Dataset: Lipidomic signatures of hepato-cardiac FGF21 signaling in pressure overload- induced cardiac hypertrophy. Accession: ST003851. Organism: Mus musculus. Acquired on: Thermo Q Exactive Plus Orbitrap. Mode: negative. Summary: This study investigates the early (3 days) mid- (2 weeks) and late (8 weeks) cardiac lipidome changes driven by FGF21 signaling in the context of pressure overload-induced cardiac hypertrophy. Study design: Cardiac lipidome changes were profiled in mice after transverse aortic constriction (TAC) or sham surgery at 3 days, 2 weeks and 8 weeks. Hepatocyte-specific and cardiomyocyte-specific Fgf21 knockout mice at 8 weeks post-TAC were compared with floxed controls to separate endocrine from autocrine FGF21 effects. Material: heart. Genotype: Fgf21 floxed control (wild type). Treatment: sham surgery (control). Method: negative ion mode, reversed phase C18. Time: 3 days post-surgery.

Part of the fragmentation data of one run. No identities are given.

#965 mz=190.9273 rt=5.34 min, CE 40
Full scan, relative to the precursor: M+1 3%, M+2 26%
TOP: 146.8973 / 162.8924. HIGH: 170.9867. MID: 92.9943 / 104.9945 / 142.9914. LOW: 75.0037 / 80.1069 / 92.9048 / 114.9625 / 123.0037 / 171.0056.

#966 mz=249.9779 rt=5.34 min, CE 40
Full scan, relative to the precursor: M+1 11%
TOP: 69.5540. HIGH: 83.3281 / 107.9886 / 122.2110 / 215.1438.

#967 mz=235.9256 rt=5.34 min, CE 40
TOP: 177.0911 / 182.9473 / 191.1178.

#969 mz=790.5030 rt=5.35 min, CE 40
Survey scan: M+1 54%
TOP: 255.2333 / 327.2318 / 790.5076. HIGH: 78.9575. MID: 71.0065 / 152.9948 / 215.0959 / 269.9770 / 283.2428 / 480.2722.

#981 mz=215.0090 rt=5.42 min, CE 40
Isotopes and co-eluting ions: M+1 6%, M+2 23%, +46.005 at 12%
TOP: 215.0099. MID: 144.0083. LOW: 116.9942 / 128.9943 / 151.0179 / 153.0912 / 166.9913 / 171.0192 / 175.0002 / 194.9868 / 195.0060.

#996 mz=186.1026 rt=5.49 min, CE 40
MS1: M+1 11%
TOP: 186.1028. MID: 170.0716. LOW: 97.9298 / 99.9240 / 115.9189 / 116.9945 / 127.8879 / 142.8976 / 145.0761 / 166.9918.

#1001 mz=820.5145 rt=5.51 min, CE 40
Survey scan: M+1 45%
TOP: 255.2326 / 327.2348 / 820.5179. HIGH: 78.9574 / 283.2434. MID: 59.0122 / 122.9836 / 217.1752 / 357.3896 / 362.3944 / 472.0689 / 503.7014 / 510.2871.

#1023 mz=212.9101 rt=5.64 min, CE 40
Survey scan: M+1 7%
TOP: 118.9228. MID: 192.9902 / 212.9104. LOW: 68.9941 / 112.9849 / 116.9944 / 144.9895 / 152.9946 / 164.9958 / 172.9852 / 173.0010 / 193.0072 / 197.9918.

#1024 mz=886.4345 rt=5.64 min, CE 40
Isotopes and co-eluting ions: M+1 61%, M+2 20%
TOP: 78.9574. HIGH: 99.9242 / 196.8939 / 886.4325. MID: 115.9192 / 179.8916 / 279.2340 / 542.1968 / 826.3923 / 868.4222. LOW: 107.9331 / 114.9475 / 141.9589 / 152.9943 / 180.8986 / 196.0369 / 239.7419 / 325.2197 / 387.9524 / 472.9219 / 540.1863 / 560.2110 / 566.4589.

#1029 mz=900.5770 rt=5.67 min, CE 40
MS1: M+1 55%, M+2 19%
TOP: 305.2504 / 327.2330 / 840.5535. HIGH: 78.9575 / 283.2442. MID: 243.2043 / 277.1698 / 278.7104 / 335.7072 / 530.3262 / 659.8876 / 847.1640.

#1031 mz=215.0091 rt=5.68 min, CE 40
TOP: 215.0100. MID: 144.0080. LOW: 92.9942 / 99.8621 / 116.9942 / 128.9940 / 147.0055 / 166.9919 / 171.0196 / 174.9995 / 194.9867 / 195.0062.

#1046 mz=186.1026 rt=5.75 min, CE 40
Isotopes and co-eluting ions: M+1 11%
TOP: 186.1028. MID: 170.0714. LOW: 75.8993 / 76.9228 / 92.9941 / 99.9243 / 99.9720 / 116.9944 / 142.8965 / 145.0753 / 158.8918 / 166.9912.
